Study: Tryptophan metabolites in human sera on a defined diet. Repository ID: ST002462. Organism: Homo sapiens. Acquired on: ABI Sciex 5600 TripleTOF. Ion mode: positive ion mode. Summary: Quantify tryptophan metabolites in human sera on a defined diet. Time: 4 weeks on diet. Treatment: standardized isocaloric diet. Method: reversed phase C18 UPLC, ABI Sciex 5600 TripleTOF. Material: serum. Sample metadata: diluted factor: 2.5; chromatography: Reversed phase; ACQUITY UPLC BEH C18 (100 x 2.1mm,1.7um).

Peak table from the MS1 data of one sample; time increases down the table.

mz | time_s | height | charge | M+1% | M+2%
369.297 | 860 | 1.1e2 | - | - | -
84.965 | 860 | 7.4e1 | - | - | -
371.284 | 863 | 2.9e2 | - | - | -
475.893 | 863 | 2.5e2 | - | - | -
304.259 | 863 | 2.3e2 | - | - | -
492.418 | 863 | 1.9e2 | - | - | -
351.285 | 863 | 1.7e2 | - | - | -
498.409 | 863 | 1.4e2 | - | - | -
279.122 | 863 | 1.2e2 | - | - | -
450.414 | 863 | 1.1e2 | - | - | -
385.799 | 863 | 1.1e2 | - | - | -
361.275 | 863 | 1.0e2 | - | - | -
234.114 | 863 | 7.4e1 | - | - | -
353.217 | 865 | 6.3e2 | - | - | -
415.198 | 865 | 3.0e2 | - | - | -
273.249 | 865 | 2.0e2 | - | - | -
269.277 | 865 | 1.9e2 | - | - | -
483.905 | 865 | 1.9e2 | - | - | -
403.323 | 865 | 1.4e2 | - | - | -
263.264 | 867 | 6.4e2 | - | - | -
339.336 | 867 | 4.1e2 | - | - | -
245.251 | 867 | 2.2e2 | - | - | -
291.256 | 867 | 2.0e2 | - | - | -
461.890 | 867 | 2.0e2 | - | - | -
431.398 | 867 | 1.5e2 | - | - | -
393.268 | 869 | 4.3e2 | - | - | -
495.701 | 869 | 3.3e2 | - | - | -
252.258 | 869 | 2.0e2 | - | - | -
402.814 | 869 | 1.9e2 | - | - | -
269.240 | 869 | 1.1e2 | - | - | -
365.296 | 869 | 9.5e1 | - | - | -
253.244 | 869 | 8.2e1 | - | - | -
355.320 | 869 | 7.4e1 | - | - | -
279.188 | 872 | 6.2e2 | 1 | 15 | -
283.272 | 872 | 5.8e2 | - | - | -
480.690 | 872 | 3.1e2 | 3 | 81 | -
449.339 | 872 | 2.3e2 | - | - | -
448.357 | 872 | 2.2e2 | - | - | -
385.378 | 872 | 1.9e2 | - | - | -
479.038 | 872 | 1.5e2 | - | - | -
488.041 | 872 | 1.4e2 | - | - | -
371.204 | 872 | 1.3e2 | - | - | -
295.185 | 872 | 1.2e2 | - | - | -
496.035 | 872 | 1.2e2 | - | - | -
433.417 | 872 | 1.1e2 | - | - | -
431.862 | 872 | 1.0e2 | - | - | -
450.868 | 874 | 4.1e2 | 2 | 74 | -
207.195 | 874 | 2.6e2 | - | - | -
369.231 | 874 | 1.9e2 | - | - | -
311.180 | 874 | 8.2e1 | - | - | -
393.342 | 876 | 4.1e2 | - | - | -
307.256 | 876 | 3.5e2 | - | - | -
489.336 | 876 | 2.8e2 | - | - | -
255.258 | 876 | 2.3e2 | - | - | -
239.261 | 876 | 2.3e2 | - | - | -
309.239 | 876 | 2.3e2 | - | - | -
372.144 | 876 | 1.7e2 | - | - | -
220.134 | 876 | 1.5e2 | - | - | -
295.181 | 876 | 1.2e2 | - | - | -
240.260 | 876 | 1.1e2 | - | - | -
267.260 | 876 | 1.1e2 | - | - | -
397.234 | 876 | 1.1e2 | - | - | -
163.163 | 876 | 9.9e1 | - | - | -
368.466 | 879 | 6.0e2 | - | - | -
425.335 | 879 | 4.0e2 | 1 | 40 | -
442.355 | 879 | 3.4e2 | 2 | 63 | -
422.811 | 879 | 3.0e2 | - | - | -
466.013 | 879 | 2.9e2 | 3 | 95 | -
465.336 | 879 | 2.6e2 | - | - | -
354.233 | 879 | 2.4e2 | - | - | -
397.253 | 879 | 2.2e2 | - | - | -
319.260 | 879 | 1.9e2 | - | - | -
407.328 | 879 | 1.7e2 | - | - | -
237.209 | 879 | 1.7e2 | - | - | -
429.357 | 879 | 1.4e2 | - | - | -
349.324 | 879 | 1.4e2 | - | - | -
439.875 | 879 | 1.2e2 | - | - | -
464.693 | 879 | 1.2e2 | - | - | -
301.245 | 879 | 1.1e2 | - | - | -
342.818 | 879 | 1.1e2 | - | - | -
337.261 | 879 | 1.1e2 | - | - | -
361.311 | 879 | 9.4e1 | - | - | -
228.219 | 881 | 5.5e2 | - | - | -
226.203 | 881 | 4.1e2 | - | - | -
395.265 | 881 | 3.2e2 | - | - | -
431.832 | 881 | 2.6e2 | - | - | -
389.307 | 881 | 1.9e2 | - | - | -
277.242 | 881 | 1.9e2 | - | - | -
489.408 | 881 | 1.5e2 | - | - | -
428.850 | 881 | 1.5e2 | - | - | -
315.211 | 881 | 1.3e2 | - | - | -
327.114 | 881 | 7.3e1 | - | - | -
161.148 | 883 | 4.2e2 | - | - | -
95.092 | 883 | 2.5e2 | - | - | -
420.338 | 883 | 2.2e2 | 2 | 49 | -
139.123 | 883 | 1.1e2 | - | - | -
499.391 | 883 | 9.5e1 | - | - | -
393.377 | 883 | 9.2e1 | - | - | -
359.334 | 886 | 3.8e2 | - | - | -
487.354 | 886 | 3.3e2 | - | - | -
